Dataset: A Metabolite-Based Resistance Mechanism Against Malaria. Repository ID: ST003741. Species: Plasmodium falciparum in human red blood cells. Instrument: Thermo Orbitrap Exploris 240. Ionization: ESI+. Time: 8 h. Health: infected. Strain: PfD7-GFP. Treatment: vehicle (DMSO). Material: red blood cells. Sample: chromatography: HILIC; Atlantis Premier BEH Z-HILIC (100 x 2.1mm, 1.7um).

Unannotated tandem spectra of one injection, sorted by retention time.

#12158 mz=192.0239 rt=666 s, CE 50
- ABUNDANT (>20%): 131.7840

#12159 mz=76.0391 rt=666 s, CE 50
- ABUNDANT (>20%): 76.0392	47.3368

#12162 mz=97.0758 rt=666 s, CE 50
- ABUNDANT (>20%): 97.0761
- LESS ABUNDANT (5-20%): 97.0396

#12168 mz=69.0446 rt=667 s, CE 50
- ABUNDANT (>20%): 69.0447
- LESS ABUNDANT (5-20%): 46.4581	60.1414	55.2565

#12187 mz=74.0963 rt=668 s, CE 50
- ABUNDANT (>20%): 74.0963
- LESS ABUNDANT (5-20%): 46.0650

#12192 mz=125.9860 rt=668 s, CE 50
- ABUNDANT (>20%): 108.0450	59.0759	43.0970

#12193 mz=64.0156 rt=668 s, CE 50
- ABUNDANT (>20%): 46.9334	59.0143	61.5668	43.5993	42.1828

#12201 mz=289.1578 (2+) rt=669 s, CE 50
- ABUNDANT (>20%): 70.0652	550.1815	475.0943	390.3080	301.9370	69.6993	474.8012	103.6476

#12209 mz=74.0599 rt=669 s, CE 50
- ABUNDANT (>20%): 46.0650
- LESS ABUNDANT (5-20%): 74.0601

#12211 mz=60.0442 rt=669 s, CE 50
- ABUNDANT (>20%): 60.0443	43.0178
- LOW ABUNDANCE (<5%): 42.0338	49.3607

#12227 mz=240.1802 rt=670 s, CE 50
- ABUNDANT (>20%): 130.9124	52.2077	66.5879	206.9341	50.2925

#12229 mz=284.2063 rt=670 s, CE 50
- ABUNDANT (>20%): 70.5632	91.0553	75.3565	84.0482	172.7890	61.7961	107.2069

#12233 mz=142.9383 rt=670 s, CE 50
- ABUNDANT (>20%): 100.1117	72.0809	40.8356	51.9581	77.4922	84.5720	69.2326

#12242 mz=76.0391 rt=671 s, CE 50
- ABUNDANT (>20%): 76.0391	50.7878	51.1999	52.1389	48.9685	45.9540	68.9747	71.6229	65.6368	46.9104	56.9531	52.9283	48.0323	67.4354	51.8075	74.5044	59.5612	69.4120	69.8786	54.4389	41.5749	51.8043	56.6353	47.0684

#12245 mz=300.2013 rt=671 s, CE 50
- ABUNDANT (>20%): 103.5655	154.4079	230.2372	51.5486	87.1381	140.4366	297.5773	152.7704

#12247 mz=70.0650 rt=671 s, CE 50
- ABUNDANT (>20%): 70.0649
- LESS ABUNDANT (5-20%): 52.9481

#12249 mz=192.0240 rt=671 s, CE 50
- ABUNDANT (>20%): 44.8492	76.8616	90.7990	181.4444	81.7169

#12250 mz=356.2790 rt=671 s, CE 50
- ABUNDANT (>20%): 54.4758	331.2968	53.3893	112.0416	161.3512

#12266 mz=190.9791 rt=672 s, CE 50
- ABUNDANT (>20%): 58.8974	70.3200	126.2741	68.2400	58.3489	54.3858	123.2770	158.8067

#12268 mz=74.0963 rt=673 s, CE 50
- ABUNDANT (>20%): 74.0964
- LESS ABUNDANT (5-20%): 46.0651

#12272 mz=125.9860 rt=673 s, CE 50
- ABUNDANT (>20%): 108.0443	121.5160	119.2457	76.4645	49.5268

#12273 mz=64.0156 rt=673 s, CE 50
- ABUNDANT (>20%): 42.5706	42.8422	48.9961

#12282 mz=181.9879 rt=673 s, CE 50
- ABUNDANT (>20%): 139.1237	172.2271	47.2140	94.4436	146.3737

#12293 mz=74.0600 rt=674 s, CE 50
- ABUNDANT (>20%): 46.0650
- LESS ABUNDANT (5-20%): 74.0602

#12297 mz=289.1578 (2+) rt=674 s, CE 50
- ABUNDANT (>20%): 70.0652	105.5229	135.8570	173.0776	87.8593	146.0147	94.6359	398.0186	94.5126

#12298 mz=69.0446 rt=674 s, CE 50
- ABUNDANT (>20%): 69.0447
- LESS ABUNDANT (5-20%): 50.3296	40.5205	47.6777	54.8507	41.5555	42.3498	61.9117

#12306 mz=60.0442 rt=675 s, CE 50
- ABUNDANT (>20%): 60.0443	43.0178
- LOW ABUNDANCE (<5%): 42.0337

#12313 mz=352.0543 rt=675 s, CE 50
- ABUNDANT (>20%): 54.1599	72.5571

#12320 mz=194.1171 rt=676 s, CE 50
- ABUNDANT (>20%): 135.0439	194.1168	58.0652	107.0490

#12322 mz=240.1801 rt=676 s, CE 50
- ABUNDANT (>20%): 92.5575	60.9162	141.2188	186.8828

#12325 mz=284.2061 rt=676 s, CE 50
- ABUNDANT (>20%): 145.8111	250.4870	100.9346

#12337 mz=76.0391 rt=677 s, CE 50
- ABUNDANT (>20%): 76.0395	41.4947	61.5912

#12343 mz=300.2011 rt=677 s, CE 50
- ABUNDANT (>20%): 111.5058	84.6014	103.1554	64.6822	60.4092

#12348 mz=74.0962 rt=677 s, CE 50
- ABUNDANT (>20%): 74.0963
- LESS ABUNDANT (5-20%): 46.0650

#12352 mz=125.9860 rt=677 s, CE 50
- ABUNDANT (>20%): 108.0443	84.9599	118.1582	40.9127

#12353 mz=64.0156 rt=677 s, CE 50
- ABUNDANT (>20%): 60.3232	48.2148

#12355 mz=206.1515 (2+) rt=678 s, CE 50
- ABUNDANT (>20%): 206.1518	58.0649	68.6246	106.7082	79.8236	366.5018	65.3586	79.7245

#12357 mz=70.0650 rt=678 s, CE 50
- ABUNDANT (>20%): 70.0650
- LESS ABUNDANT (5-20%): 47.0508

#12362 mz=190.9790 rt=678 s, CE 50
- ABUNDANT (>20%): 132.1641	46.0216	74.0710	66.0639	104.1075

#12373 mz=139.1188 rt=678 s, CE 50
- ABUNDANT (>20%): 92.1104	111.0918	98.0966	42.0338	70.0653	110.0832
